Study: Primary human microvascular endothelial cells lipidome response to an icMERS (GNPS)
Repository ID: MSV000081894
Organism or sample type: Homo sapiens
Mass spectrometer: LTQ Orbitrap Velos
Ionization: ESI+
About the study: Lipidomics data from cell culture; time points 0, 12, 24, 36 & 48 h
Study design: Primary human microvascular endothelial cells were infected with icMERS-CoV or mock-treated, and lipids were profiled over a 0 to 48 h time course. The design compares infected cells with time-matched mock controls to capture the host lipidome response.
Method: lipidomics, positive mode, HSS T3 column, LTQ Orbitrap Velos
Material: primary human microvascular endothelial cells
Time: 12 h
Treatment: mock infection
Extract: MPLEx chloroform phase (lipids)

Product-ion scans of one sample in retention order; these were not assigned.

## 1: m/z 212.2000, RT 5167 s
72.0891:100;
125.0084:2;
126.1471:12;
142.1455:3;
150.1816:10;
155.1809:4;
166.1801:21;
169.1710:16;
170.8649:9;
175.0054:3;
179.0893:3;
184.1299:4;
191.8071:3;
194.0908:4;
195.2163:11

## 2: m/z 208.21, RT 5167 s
207.1936:1;
208.0992:1;
208.1364:1;
208.1688:25;
208.2052:100;
208.2365:1;
208.2443:1

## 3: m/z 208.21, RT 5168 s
100.1254:11;
126.0976:10;
139.1215:65;
145.1913:16;
149.0240:97;
150.1233:5;
151.0894:10;
152.0246:8;
153.1607:5;
163.1241:33;
165.9726:19;
167.1457:38;
182.2063:99;
182.8188:14;
190.1525:24;
191.0484:100

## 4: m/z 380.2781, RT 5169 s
96.1013:6;
102.1023:11;
108.0481:4;
124.1060:6;
133.9510:6;
155.0121:9;
163.9316:11;
180.0316:3;
194.1239:3;
210.1127:12;
225.2256:3;
259.9632:3;
260.7873:6;
262.1505:2;
265.9635:9;
268.2662:13;
277.3059:7;
291.0049:7;
293.2121:12;
294.9776:9;
296.0227:5;
298.2609:9;
310.3293:4;
319.2248:11;
320.2817:36;
321.3358:34;
324.1834:14;
335.2589:3;
338.3501:6;
344.1041:5;
345.4133:20;
346.3605:3;
362.3555:100;
363.4425:13;
370.2448:3

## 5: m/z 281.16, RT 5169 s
104.9919:18;
145.8529:16;
149.0228:59;
150.0264:100;
151.0277:85;
178.7905:15;
192.9559:14;
219.8106:14;
220.8137:15;
241.9864:16

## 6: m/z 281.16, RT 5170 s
149.0292:10;
150.0695:13;
151.1701:13;
185.1231:2;
205.1107:18;
206.1274:49;
207.1263:100;
221.1727:3;
223.1583:2;
245.2569:3;
263.1955:16;
264.2509:8

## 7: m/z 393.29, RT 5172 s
123.0978:3;
148.9451:43;
150.0739:47;
151.1027:21;
153.1842:2;
155.0587:5;
165.0815:4;
167.2045:5;
168.0748:12;
171.9063:2;
221.1501:4;
234.0122:3;
239.1924:9;
253.2767:4;
262.2055:3;
263.1331:12;
267.1521:5;
275.1140:3;
279.1595:13;
280.2298:45;
281.1067:68;
290.2926:5;
291.3068:3;
309.1889:4;
333.2812:5;
334.8831:5;
337.1060:2;
357.6879:8;
375.4514:63;
376.3074:100

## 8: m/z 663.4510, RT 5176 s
439.2017:12;
495.2636:100;
551.3265:74;
607.3886:24;
663.4476:2

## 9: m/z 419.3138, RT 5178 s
71.0815:17;
141.0956:31;
149.1091:37;
167.1638:4;
261.2307:24;
265.2539:6;
275.1380:100;
279.3057:5;
289.1649:27;
293.2846:21;
303.8680:4;
307.1145:14;
311.2792:3;
318.1010:3;
321.3371:4;
337.3260:3;
345.2111:3;
359.2488:3;
360.2462:7;
361.1580:9;
363.3164:10;
378.4044:4;
390.3281:3;
401.3046:29;
402.1236:7;
403.3766:2;
408.0075:4

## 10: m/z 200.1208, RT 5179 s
56.9959:20;
72.0150:7;
85.0204:6;
86.0615:21;
100.0505:23;
103.1161:19;
114.1150:7;
120.0478:4;
126.1207:10;
140.1015:100;
158.1064:25;
159.1017:36;
160.0233:6;
172.1996:7;
182.1948:85;
183.1815:82

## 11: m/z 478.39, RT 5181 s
102.1272:8;
167.9930:8;
202.0044:2;
263.9004:5;
304.9035:21;
322.9139:19;
328.2555:2;
360.8376:23;
418.8568:4;
419.8509:100

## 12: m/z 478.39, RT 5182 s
152.0840:5;
168.0509:17;
207.1856:8;
209.0961:7;
212.2672:4;
227.2565:5;
253.0057:5;
278.2428:9;
293.0963:6;
309.2935:5;
310.2654:8;
326.3662:7;
342.9282:6;
361.3043:6;
363.0314:9;
365.2521:5;
366.3678:7;
393.2632:13;
414.4479:6;
415.0540:6;
418.2541:24;
419.0347:27;
420.1547:27;
421.2422:13;
433.2429:6;
434.2662:5;
437.0299:13;
442.4128:12;
443.3901:12;
446.2815:20;
447.4997:16;
450.4459:7;
455.1092:9;
459.4153:5;
460.3116:100;
461.3608:51

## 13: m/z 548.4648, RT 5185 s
223.2626:7;
226.2140:7;
264.2549:9;
265.1646:12;
267.8786:13;
269.1743:7;
290.3361:8;
297.0076:8;
313.3781:24;
336.2605:12;
339.3799:11;
350.2531:8;
396.6701:7;
405.3702:9;
408.2737:9;
409.2244:12;
413.0113:7;
417.7610:24;
419.4383:7;
459.2581:9;
461.1187:8;
463.2051:25;
464.4957:16;
487.3616:9;
489.4217:19;
490.5093:23;
491.5644:35;
493.3802:17;
510.3712:8;
513.3745:13;
525.7739:16;
530.6418:71;
531.4995:100;
532.3495:20;
540.2123:25;
541.0949:11

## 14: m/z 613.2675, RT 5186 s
239.2082:39;
264.2741:3;
270.3392:4;
340.0775:23;
355.1208:2;
356.0165:2;
357.2195:8;
358.1165:8;
425.3991:3;
430.2675:3;
469.2819:3;
470.3777:3;
473.3033:4;
477.9986:4;
478.6791:2;
496.5075:4;
528.1332:4;
539.5199:2;
554.5833:4;
555.3278:2;
557.3420:2;
560.2669:2;
566.9200:2;
594.9576:19;
596.1353:100

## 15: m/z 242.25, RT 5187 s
100.0680:3;
113.0281:2;
136.9794:4;
145.1925:3;
160.1024:2;
171.1434:3;
182.0425:54;
183.1017:26;
184.1874:100;
185.1349:7;
196.2095:22;
199.9723:9;
215.1755:3;
225.2446:10;
226.2589:5

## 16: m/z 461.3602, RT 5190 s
141.1149:71;
149.0631:8;
155.1265:50;
167.0536:3;
286.9733:2;
288.0098:3;
289.1725:100;
303.1117:73;
307.2128:40;
321.2346:28;
403.2723:3;
443.3460:3;
444.3167:3

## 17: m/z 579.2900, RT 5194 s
296.3174:3;
301.1058:100;
562.6925:20

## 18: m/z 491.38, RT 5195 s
119.0084:4;
123.1664:7;
137.1743:6;
151.1203:5;
217.1808:7;
231.1630:5;
244.1396:6;
252.3142:4;
270.2900:13;
275.0229:6;
291.1828:6;
317.2213:8;
321.2083:8;
329.2416:10;
332.2318:5;
333.2918:6;
347.1880:10;
351.6575:7;
355.2323:7;
361.3663:6;
366.2711:5;
377.7901:9;
379.2739:7;
403.0272:10;
406.0363:8;
421.7838:13;
431.1405:7;
432.1349:12;
433.1848:9;
435.2443:41;
445.6774:5;
447.2712:6;
455.6557:14;
473.3118:100;
474.2712:32;
482.8037:35

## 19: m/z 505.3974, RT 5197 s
165.1714:6;
224.0967:5;
247.1357:5;
251.2455:16;
252.0401:7;
260.1723:6;
283.2341:8;
294.3272:5;
310.0459:19;
319.2001:15;
323.9452:7;
335.1533:9;
347.1898:5;
361.3030:7;
365.7006:11;
367.3618:11;
369.2189:20;
374.1389:6;
377.3147:9;
381.3850:5;
393.2211:36;
420.1010:24;
429.3936:22;
432.0582:6;
445.2624:16;
447.3215:21;
449.5368:23;
461.6629:41;
469.2090:14;
471.2795:9;
478.4286:13;
487.5485:57;
488.5316:72;
489.3711:13;
497.1308:60;
505.3984:100

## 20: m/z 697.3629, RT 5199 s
181.0614:4;
209.2544:2;
221.0790:2;
298.2842:3;
305.2957:27;
311.3569:7;
322.2691:2;
339.9154:53;
367.3639:3;
390.8432:5;
396.4815:3;
399.2659:3;
426.3153:4;
452.3653:2;
469.1866:6;
538.3048:4;
552.8675:8;
565.9340:2;
580.7873:28;
596.6514:3;
610.5566:4;
612.2535:3;
621.6104:3;
637.4404:6;
638.6268:2;
639.6710:4;
641.5771:3;
655.3761:4;
663.4493:2;
669.1945:3;
678.3444:10;
679.6142:41;
680.4340:100;
682.5548:5

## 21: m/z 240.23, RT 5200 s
70.8834:13;
83.1123:17;
109.0254:10;
115.1361:7;
124.1186:16;
127.0235:7;
129.1383:7;
136.1812:10;
138.0165:8;
138.9619:8;
155.9715:7;
158.1646:4;
162.1696:4;
165.1998:3;
178.1234:19;
179.0444:7;
180.2036:94;
181.1051:90;
182.1280:100;
183.1834:18;
184.1901:6;
185.1479:13;
194.2434:71;
196.2196:10;
197.2350:5;
198.1944:38;
199.1827:10;
207.2264:30;
208.1948:6;
210.1457:9;
219.9857:4;
222.2810:100

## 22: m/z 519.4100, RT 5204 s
164.1053:10;
165.0884:6;
179.1410:14;
194.1261:7;
197.1006:5;
209.2000:12;
229.2863:5;
239.2573:8;
295.2916:9;
297.3618:14;
315.1219:7;
336.2617:6;
351.1823:6;
372.3921:5;
383.2008:7;
393.2540:14;
401.2752:11;
407.7220:8;
409.0219:8;
418.0581:6;
423.2448:14;
424.1854:6;
434.3656:42;
435.3228:6;
438.3504:13;
439.3674:6;
445.3813:15;
458.4528:6;
459.3667:23;
461.2608:24;
463.3706:5;
478.2578:7;
479.4741:7;
492.7065:5;
501.5062:100;
502.4716:43

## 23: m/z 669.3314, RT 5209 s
277.2833:13;
283.3107:8;
295.2206:66;
311.3858:5;
340.0300:35;
435.9986:3;
503.4436:3;
534.7955:4;
550.7773:3;
552.7081:14;
611.3927:3;
650.7607:8;
652.0814:100;
652.7551:4

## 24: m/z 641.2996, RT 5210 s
249.1562:3;
267.2890:60;
283.2355:2;
339.9063:20;
510.7743:3;
524.8115:4;
622.6589:6;
624.2878:100

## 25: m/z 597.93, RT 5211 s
301.3279:19;
310.3712:18;
313.3414:22;
336.1812:42;
343.2541:25;
355.3547:37;
377.2668:46;
410.4490:36;
435.2790:19;
458.1469:30;
461.7994:30;
469.3731:56;
495.3479:20;
502.4355:23;
504.4767:54;
512.2682:28;
524.0594:20;
526.5212:40;
537.5186:41;
538.7242:35;
539.5167:19;
540.4024:67;
545.4004:18;
548.4410:48;
551.2776:25;
553.4156:41;
554.5610:38;
556.3734:29;
562.6929:26;
564.7778:27;
567.5599:22;
574.9871:41;
579.4907:74;
580.3303:86;
581.5311:100;
588.5673:54

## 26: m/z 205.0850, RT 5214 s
105.1332:88;
116.8731:100

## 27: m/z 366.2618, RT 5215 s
103.0661:13;
103.0696:14;
197.0591:100;
269.9315:19;
273.8462:17;
366.2608:37

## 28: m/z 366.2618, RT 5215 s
170.1705:21;
177.1026:14;
180.0064:9;
184.1691:5;
198.2220:6;
206.1137:11;
212.0915:7;
213.0074:7;
217.2038:7;
240.1206:8;
247.0364:4;
248.2755:14;
255.1595:10;
265.2079:19;
269.2337:6;
274.1170:5;
296.8647:13;
298.3209:8;
305.3663:6;
306.2742:22;
307.0265:10;
308.1252:4;
308.9955:100;
318.1216:28;
319.3399:11;
321.3022:38;
322.3283:36;
323.0347:18;
325.1380:7;
331.2330:44;
334.2279:10;
338.3023:17;
340.0881:33;
349.3246:78;
349.9992:5

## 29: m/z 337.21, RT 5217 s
83.0778:2;
109.1297:9;
121.0962:3;
139.0216:8;
154.1088:5;
175.0497:12;
179.2016:6;
185.1068:3;
205.2000:13;
223.2004:2;
253.0923:24;
255.0872:3;
263.2460:11;
277.2593:4;
277.9795:9;
290.2780:11;
295.2263:18;
307.7693:4;
309.2627:4;
319.3244:100;
320.3382:20;
321.3790:2

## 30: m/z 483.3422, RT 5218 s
137.1468:13;
153.0495:9;
192.9176:8;
227.0629:15;
280.9375:8;
310.3350:12;
314.2183:11;
329.2981:63;
343.1407:44;
398.8398:25;
423.3674:46;
425.0889:30;
441.2710:10;
442.2285:8;
465.4332:60;
466.4226:100;
475.2990:12

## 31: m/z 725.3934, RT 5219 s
177.1135:10;
199.2449:5;
203.2569:4;
333.3959:23;
340.0106:23;
351.3485:100;
361.3414:14;
362.3408:7;
364.4241:18;
365.3713:23;
368.4368:6;
389.3495:4;
426.3585:8;
454.3353:6;
473.3820:4;
493.8436:6;
551.3509:4;
563.5547:5;
580.6440:8;
590.6062:6;
594.7552:5;
599.7173:5;
608.7736:66;
627.5712:29;
628.8172:4;
640.4492:5;
647.3027:5;
662.9404:8;
665.8161:8;
666.6262:75;
667.4984:7;
683.4465:4;
687.7892:8;
706.6597:15;
707.6176:44;
708.4597:82

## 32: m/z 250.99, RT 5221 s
121.0554:5;
123.0159:14;
129.1344:3;
135.1618:3;
167.1722:3;
177.1155:2;
182.0722:3;
187.1274:6;
191.2157:7;
193.2166:6;
209.1401:8;
215.0837:9;
218.1740:5;
223.1114:2;
233.1650:100

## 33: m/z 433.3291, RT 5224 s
83.0581:4;
99.1000:20;
127.1074:59;
141.0699:77;
149.0211:29;
275.0188:75;
289.1148:100;
293.2063:23;
307.2563:24;
321.0173:4;
322.1089:2;
322.9994:3;
373.4171:3;
375.1862:2;
415.3032:5;
416.3516:7

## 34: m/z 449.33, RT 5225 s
85.1139:29;
87.0915:3;
99.1042:36;
100.0914:10;
139.8675:3;
141.1285:87;
142.1244:71;
149.1075:8;
150.1001:9;
167.1205:3;
168.0699:4;
169.0758:4;
223.0549:2;
253.9052:2;
289.2412:49;
290.1800:73;
291.1676:100;
294.3242:2;
307.3256:6;
308.3169:27;
309.2654:34;
364.1814:3;
387.0932:3;
389.1750:4;
391.3058:5;
393.1552:4;
431.3935:14;
432.1511:4;
433.3456:2

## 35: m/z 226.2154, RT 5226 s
58.0460:31;
122.9325:8;
124.1562:2;
126.1029:2;
135.0496:8;
136.0030:4;
138.1124:3;
142.0387:2;
151.1490:9;
152.0361:14;
164.1902:11;
168.2057:8;
173.1273:3;
180.9484:5;
184.1600:3;
185.1310:18;
186.0053:7;
192.2175:7;
207.0400:7;
208.1942:100;
209.2374:46;
210.0411:3

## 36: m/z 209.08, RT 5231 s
139.1395:9;
148.9993:100;
167.0247:52;
182.2190:8;
191.0714:70

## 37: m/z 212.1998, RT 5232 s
74.0108:5;
94.1297:9;
117.0557:5;
124.1662:7;
137.0854:13;
138.0987:3;
139.1433:6;
150.1333:12;
151.1277:10;
152.0569:100;
153.1127:25;
167.1923:8;
169.1705:25;
170.1699:6;
171.0930:8;
183.1890:20;
195.1643:57

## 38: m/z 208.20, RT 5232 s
100.1112:100

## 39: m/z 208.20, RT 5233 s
139.1657:21;
149.0757:71;
152.1873:48;
162.1516:24;
167.0713:100;
190.0887:55;
191.2053:87

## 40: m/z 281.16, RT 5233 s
92.0405:13;
128.1429:14;
149.0230:71;
150.0261:100;
151.0272:90;
182.9242:14;
220.2061:14;
231.0713:15;
231.2600:14;
245.7849:13;
253.7228:15;
264.2370:19;
281.1636:31
